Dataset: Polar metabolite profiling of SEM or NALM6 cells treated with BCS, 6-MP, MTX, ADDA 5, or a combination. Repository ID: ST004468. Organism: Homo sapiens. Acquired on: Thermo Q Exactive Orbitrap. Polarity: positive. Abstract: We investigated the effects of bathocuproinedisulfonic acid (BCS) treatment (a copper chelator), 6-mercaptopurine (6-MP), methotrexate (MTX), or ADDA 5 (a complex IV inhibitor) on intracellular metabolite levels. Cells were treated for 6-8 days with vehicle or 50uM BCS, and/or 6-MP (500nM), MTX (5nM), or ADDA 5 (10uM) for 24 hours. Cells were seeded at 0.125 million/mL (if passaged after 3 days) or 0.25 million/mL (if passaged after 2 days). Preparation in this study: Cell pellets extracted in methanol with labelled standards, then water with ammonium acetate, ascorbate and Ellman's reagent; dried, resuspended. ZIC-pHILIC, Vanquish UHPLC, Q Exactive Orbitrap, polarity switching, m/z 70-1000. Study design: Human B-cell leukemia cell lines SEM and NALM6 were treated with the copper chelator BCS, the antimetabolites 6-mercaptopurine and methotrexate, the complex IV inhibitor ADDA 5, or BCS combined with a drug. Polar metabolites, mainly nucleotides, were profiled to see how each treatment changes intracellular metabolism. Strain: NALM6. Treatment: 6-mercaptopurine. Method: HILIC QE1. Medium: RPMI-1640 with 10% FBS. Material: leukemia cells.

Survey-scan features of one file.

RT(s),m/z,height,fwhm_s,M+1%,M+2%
162,197.092,8.2e6,18,10,-
162,396.085,1.2e6,23,23,-
162,266.113,1.1e6,21,-,-
162,547.058,1.1e6,24,21,-
162,189.113,7.7e5,16,-,-
164,125.084,2.9e6,22,-,-
164,123.079,2.6e6,10,-,-
164,298.096,2.2e6,14,13,6
164,199.107,7.7e5,16,-,-
167,183.076,2.9e6,14,9,-
167,124.063,2.3e6,5,9,-
167,225.086,8.9e5,16,-,-
167,268.128,8.3e5,22,-,-
169,111.055,2.5e6,11,-,-
169,124.082,1.7e6,29,-,-
169,95.060,1.4e6,10,-,-
169,256.092,1.4e6,13,-,-
170,155.081,1.2e7,10,9,-
175,125.090,1.3e7,8,-,-
175,186.076,3.6e6,21,9,-
175,445.108,1.4e6,29,-,-
175,470.031,1.3e6,35,-,-
175,297.107,8.9e5,26,-,-
175,243.097,8.4e5,19,-,-
177,279.058,1.5e6,18,16,-
177,325.102,1.5e6,14,-,-
180,79.021,4.5e7,11,2,5
180,313.102,3.8e6,13,16,-
180,124.082,2.3e6,30,-,-
180,450.932,2.3e6,22,15,10
180,335.105,2.1e6,29,18,-
180,123.055,1.6e6,14,10,-
180,466.907,1.5e6,16,15,19
180,373.123,1.5e6,16,15,-
180,477.949,1.4e6,30,18,19
180,382.069,8.9e5,22,17,-
180,269.112,8.5e5,21,17,-
182,125.084,3.3e6,26,-,-
182,99.079,2.3e6,40,-,-
182,232.154,2.3e6,16,13,-
182,141.065,1.3e6,14,-,-
182,165.065,1.2e6,24,-,-
182,102.055,9.5e5,11,-,-
183,83.060,3.5e6,21,5,-
190,100.063,1.7e6,27,-,-
191,113.071,2.0e6,6,-,-
191,186.089,1.5e6,14,-,-
191,185.085,1.1e6,16,-,-
191,139.086,8.7e5,13,-,-
193,185.092,2.1e8,13,9,1
193,167.081,2.8e7,19,-,-
193,445.977,2.3e7,51,16,12
193,149.071,1.5e7,19,9,-
193,213.086,5.5e6,43,-,-
193,438.059,3.9e6,42,19,-
193,195.076,3.8e6,34,-,-
193,121.076,2.0e6,11,9,-
193,220.117,1.8e6,58,-,-
193,120.068,1.8e6,8,8,-
193,74.096,1.4e6,40,-,-
193,140.070,1.1e6,13,-,-
193,177.065,8.8e5,24,-,-
193,201.086,8.1e5,14,-,-
193,169.060,7.9e5,13,-,-
199,257.076,6.6e7,42,10,1
199,166.097,3.6e7,22,9,-
199,215.102,1.6e7,29,10,-
199,359.108,5.0e6,11,14,3
199,95.060,3.1e6,5,-,-
199,170.081,3.1e6,13,8,-
199,202.070,1.9e6,18,14,-
199,190.097,1.9e6,40,14,-
199,171.076,1.9e6,21,-,-
199,260.112,1.8e6,16,11,-
199,196.060,1.2e6,35,-,-
199,142.049,1.1e6,18,-,-
199,184.060,1.1e6,11,9,-
199,136.086,9.2e5,16,-,-
199,341.097,9.0e5,21,13,-
202,124.082,2.6e6,16,-,-
204,113.071,3.7e7,16,4,-
204,95.060,5.0e6,11,5,-
206,365.997,1.2e6,8,-,-
206,380.984,8.4e5,6,-,-
207,124.087,3.5e8,40,6,-
207,99.079,3.8e6,8,4,-
207,125.084,3.8e6,22,8,-
207,72.068,1.0e6,10,-,-
207,139.073,7.7e5,8,-,-
209,127.086,2.6e6,8,7,-
209,174.076,2.4e6,30,8,-
209,124.123,8.0e5,14,-,-
210,124.093,1.3e6,22,-,-
212,343.113,1.3e7,24,16,3
212,125.090,1.2e7,6,-,-
212,814.932,1.1e6,51,-,-
214,180.086,2.2e6,22,-,-
214,301.102,8.9e5,37,16,-
217,124.087,3.3e8,6,-,-
217,232.081,1.9e7,16,10,1
217,85.039,2.0e6,16,-,-
217,364.989,1.7e6,6,-,-
217,365.997,1.5e6,6,-,-
217,168.011,1.5e6,13,-,-
217,184.006,9.8e5,10,-,-
218,214.070,1.7e6,34,10,-
218,304.299,1.3e6,29,20,-
222,172.060,2.7e6,19,7,-
223,255.043,3.6e6,37,11,4
223,157.097,1.0e6,21,-,-
225,104.070,2.5e6,22,-,-
226,143.081,8.8e6,18,6,-
226,129.104,4.2e6,10,-,-
226,241.027,3.6e6,56,-,-
226,125.084,2.6e6,16,-,-
226,81.045,1.6e6,30,-,-
226,85.039,1.4e6,21,-,-
228,136.061,8.6e6,14,5,-
228,125.070,1.1e6,48,9,-
231,810.980,1.0e6,84,-,-
233,204.086,5.0e6,18,8,-
233,129.104,4.8e6,6,-,-
233,120.080,4.7e6,26,-,-
233,124.082,1.7e6,22,-,-
233,175.110,8.5e5,27,-,-
233,245.112,8.1e5,37,13,-
233,114.066,7.7e5,19,-,-
236,117.085,3.1e6,16,4,-
238,180.065,5.9e6,19,9,-
238,289.055,3.3e6,21,14,-
238,123.079,3.1e6,6,-,-
239,176.113,9.3e6,29,-,-
239,166.086,5.1e6,30,-,-
239,230.113,1.5e6,21,16,-
239,253.104,1.2e6,172,-,-
239,198.076,9.9e5,26,-,-
239,172.106,9.6e5,30,-,-
241,156.065,1.7e6,30,10,-
245,125.090,1.1e7,10,-,-
245,74.060,1.2e6,6,-,-
247,132.101,2.0e6,6,-,-
249,184.060,1.8e6,18,9,-
249,278.086,1.2e6,14,13,-
250,201.086,1.2e7,21,9,1
250,166.097,6.6e6,24,-,-
250,157.060,2.7e6,53,7,-
250,74.060,1.4e6,8,-,-
252,81.045,1.9e6,25,-,-
253,183.076,3.4e6,19,7,-
253,86.096,1.4e6,10,-,-
257,125.084,1.9e6,11,-,-
257,120.065,1.2e6,13,-,-
258,173.092,9.7e6,10,-,-
258,168.065,9.2e6,6,-,-
258,99.079,1.4e6,24,-,-
260,809.977,3.2e6,73,-,-
261,185.092,1.0e7,25,9,-
261,125.090,8.4e6,11,-,-
261,148.060,6.2e6,29,7,19
261,138.055,3.1e6,14,8,-
261,395.971,1.3e6,8,-,-
263,186.076,3.2e7,13,9,1
263,169.068,7.9e5,14,-,-
265,173.092,1.2e7,14,7,1
269,139.119,7.0e6,40,-,-
269,275.123,9.3e5,27,11,-
271,129.065,1.1e6,19,-,-
276,168.011,4.7e6,6,-,-
276,365.997,3.8e6,6,-,-
276,395.971,3.5e6,6,-,-
276,111.055,3.1e6,19,6,-
276,336.023,3.0e6,6,-,-
276,125.084,1.5e6,18,-,-
276,319.020,1.2e6,6,-,-
276,99.079,1.1e6,6,-,-
276,612.999,8.5e5,6,-,-
276,209.038,8.4e5,11,-,-
276,565.998,8.1e5,13,-,-
279,414.005,2.5e7,81,16,8
281,132.102,1.1e7,40,-,-
281,92.110,1.7e6,40,-,-
281,124.082,1.1e6,25,-,-
282,395.971,5.7e6,6,14,-
282,337.031,4.8e6,6,12,9
282,168.011,4.5e6,6,8,-
282,156.011,3.1e6,10,-,-
282,365.997,2.6e6,6,-,-
282,395.994,2.0e6,6,16,-
282,364.989,2.0e6,6,-,-
282,367.005,1.9e6,6,-,-
282,184.006,1.5e6,6,-,-
282,413.021,1.1e6,6,-,-
282,406.015,9.2e5,6,-,-
282,319.020,9.0e5,6,-,-
282,383.000,8.2e5,10,-,-
282,612.999,8.1e5,8,-,-
282,304.051,8.1e5,6,-,-
282,202.016,8.0e5,11,-,-
284,255.043,1.9e6,6,14,-
285,86.096,3.5e6,16,5,-
285,366.075,1.2e6,8,-,-
287,438.059,2.4e7,8,19,3
287,415.097,1.1e7,10,17,3
287,287.087,3.4e6,8,13,-
287,431.092,1.5e6,8,15,-
287,285.071,1.2e6,8,-,-
287,99.079,1.2e6,10,-,-
287,245.076,9.7e5,16,-,-
287,246.060,9.7e5,8,-,-
287,171.076,9.0e5,13,-,-
287,359.108,8.0e5,11,-,-
288,125.084,2.5e6,11,-,-
288,104.070,2.2e6,16,-,-
288,273.071,8.8e5,19,12,-
290,124.087,2.6e8,13,-,-
290,192.086,1.1e6,27,8,10
290,207.076,9.7e5,14,13,-
292,118.086,5.0e6,19,5,-
293,168.011,2.5e6,6,-,-
293,395.971,2.4e6,8,-,-
293,81.045,2.3e6,27,-,-
293,365.997,2.0e6,6,-,-
293,158.044,1.9e6,18,-,-
293,336.023,1.6e6,6,-,-
293,364.989,1.3e6,8,-,-
293,418.960,1.3e6,35,-,-
293,162.055,1.2e6,6,-,-
293,367.005,1.2e6,6,-,-
293,445.108,9.4e5,14,19,-
293,143.081,9.2e5,6,-,-
293,156.011,7.7e5,6,-,-
295,231.097,3.6e6,30,10,-
295,760.584,1.7e6,21,44,-
295,120.065,1.5e6,10,-,-
295,262.091,1.3e6,54,10,-
296,127.061,2.9e6,14,5,-
296,112.050,1.8e6,22,-,-
296,124.082,1.7e6,16,-,-
296,100.063,1.7e6,21,-,-
296,88.075,1.0e6,22,-,-
298,156.072,7.5e6,18,-,-
298,150.058,3.8e6,18,6,5
298,250.091,3.1e6,34,-,-
298,214.070,2.7e6,27,-,-
301,125.084,2.7e6,24,-,-
301,124.082,1.6e6,24,-,-
303,203.102,1.2e7,29,10,9
303,196.060,8.0e6,18,10,-
303,138.048,2.4e6,18,-,-
303,188.070,1.7e6,19,10,-
303,138.055,1.5e6,27,-,-
303,199.107,1.0e6,18,-,-
304,102.055,1.9e6,13,-,-
308,216.086,2.3e7,22,10,1
308,120.065,4.1e6,13,-,-
309,124.082,1.8e6,32,-,-
311,168.011,1.0e6,10,-,-
311,365.997,9.3e5,6,-,-
312,198.076,1.7e6,26,-,-
312,180.065,9.5e5,22,10,-
314,612.999,1.3e6,6,-,-
314,367.005,1.2e6,8,-,-
316,111.066,1.8e6,35,-,-
317,81.045,2.2e6,11,-,-
317,85.039,2.0e6,16,-,-
317,99.079,2.0e6,11,6,-
317,123.079,1.8e6,40,-,-
319,98.071,2.0e7,8,6,-
320,141.065,2.9e6,8,7,-
320,125.084,2.2e6,10,-,-
325,159.076,2.3e6,21,8,-
327,102.055,7.1e6,32,5,-
327,337.031,1.4e6,6,12,-
327,90.055,9.5e5,30,-,-
333,168.011,1.4e6,14,-,-
333,365.997,8.2e5,14,-,-
335,124.082,1.5e6,21,-,-
336,182.190,1.1e6,37,-,-
336,222.097,1.1e6,51,12,-
336,233.076,8.3e5,31,-,-
338,99.079,2.9e6,11,-,-
341,125.090,2.2e7,16,-,-
341,124.093,1.3e6,24,-,-
343,178.122,1.3e6,39,-,-
344,120.065,6.0e6,37,-,-
346,99.079,5.0e6,8,-,-
346,85.039,2.3e6,8,-,-
346,122.084,1.5e6,6,-,-
346,82.052,9.0e5,6,-,-
346,124.099,8.6e5,13,-,-
346,112.039,8.1e5,87,-,-
348,125.084,4.4e6,24,-,-
348,124.082,3.4e6,21,-,-
348,118.086,2.7e6,16,-,-
352,168.011,1.5e6,6,-,-
352,332.060,1.1e6,6,-,-
352,365.997,1.0e6,11,37,-
352,349.087,9.3e5,11,-,-
352,124.123,7.9e5,21,-,-
352,156.011,7.8e5,11,-,-
354,124.090,2.0e6,59,-,-
354,124.049,8.4e5,11,-,-
357,118.086,2.8e6,11,-,-
359,116.070,3.5e7,30,-,-
359,125.090,1.5e7,10,-,-
359,122.084,5.1e6,21,-,-
359,158.154,4.0e6,21,10,-
359,395.971,1.3e6,6,-,-
359,84.044,1.2e6,29,-,-
359,103.039,7.7e5,29,-,-
362,273.071,1.0e6,16,-,-
364,257.076,7.6e6,14,10,-
364,276.071,5.3e6,14,14,4
364,282.083,1.1e6,10,-,-
364,454.054,1.0e6,13,20,-
364,387.103,9.5e5,18,17,-
364,358.124,8.1e5,14,-,-
365,157.060,5.3e6,16,6,-
365,275.087,5.2e6,22,10,-
365,303.082,2.2e6,18,15,-
365,139.050,2.1e6,16,8,-
367,233.065,9.5e5,16,-,-
369,120.065,4.7e7,27,5,-
369,102.055,4.8e6,42,-,-
369,430.091,2.4e6,19,30,-
369,117.074,1.8e6,32,-,-
369,217.081,1.8e6,18,8,-
369,187.071,7.6e5,22,-,-
370,83.060,2.0e6,82,-,-
372,100.063,1.1e7,8,5,-
372,99.079,8.5e6,11,5,-
372,85.039,5.1e6,11,-,-
372,124.082,3.4e6,13,-,-
372,72.068,2.8e6,10,-,-
372,228.086,1.9e6,6,-,-
372,395.971,1.6e6,16,-,-
372,349.087,1.6e6,13,-,-
372,112.050,1.5e6,30,-,-
372,168.011,1.3e6,11,-,-
372,354.042,1.1e6,13,-,-
372,169.977,1.1e6,11,-,-
372,124.051,9.3e5,14,-,-
373,124.087,5.8e8,43,7,-
373,98.071,1.4e7,30,-,-
373,229.081,4.3e6,24,9,-
373,182.081,3.8e6,19,12,-
373,212.102,2.8e6,22,9,-
373,179.092,2.7e6,50,9,-
373,156.029,1.6e6,27,-,-
375,125.084,5.7e6,22,6,-
375,124.091,4.0e6,50,-,-
375,124.082,3.3e6,26,-,-
375,153.077,2.7e6,38,7,-
375,111.066,2.6e6,16,-,-
375,178.108,1.5e6,30,-,-
375,136.075,1.4e6,18,-,-
375,124.093,1.3e6,26,-,-
375,196.119,1.2e6,50,-,-
375,202.108,9.5e5,26,-,-
375,124.049,9.0e5,10,-,-
377,256.092,2.3e7,26,12,-
377,274.103,6.4e6,21,12,3
377,263.075,6.0e6,19,10,-
377,247.092,2.8e6,27,11,-
377,123.079,2.6e6,10,-,-
377,245.065,2.5e6,18,13,-
377,145.099,2.3e6,13,-,-
377,304.066,2.0e6,26,12,-
377,230.113,1.6e6,19,13,-
377,174.084,1.6e6,18,-,-
377,184.108,1.5e6,40,9,-
377,165.054,1.3e6,16,-,-
377,81.045,1.2e6,21,-,-
378,192.108,6.2e6,21,-,-
380,191.102,1.1e6,32,-,-
381,232.081,7.5e6,19,12,-
381,433.090,4.2e6,22,16,-
381,415.080,4.2e6,32,-,-
381,162.112,4.2e6,18,8,-
381,250.091,3.9e6,51,-,-
381,192.086,2.1e6,26,-,-
381,760.584,1.3e6,56,-,-
381,259.092,9.8e5,34,-,-
383,261.108,2.4e6,18,-,-
385,116.070,8.2e6,10,-,-
385,189.087,4.6e6,18,7,-
385,202.071,1.2e6,58,9,-
386,124.087,4.7e8,13,-,-
386,125.084,4.5e6,11,-,-
386,249.107,4.4e6,16,11,-
386,99.079,4.4e6,8,-,-
386,168.011,2.6e6,10,-,-
386,228.086,2.5e6,10,-,-
386,231.097,2.2e6,6,8,-
386,349.087,2.1e6,8,-,-
386,171.076,1.8e6,21,-,-
386,332.061,1.7e6,10,-,-
386,214.070,1.5e6,29,12,-
386,233.076,1.4e6,6,-,-
386,141.065,1.4e6,32,-,-
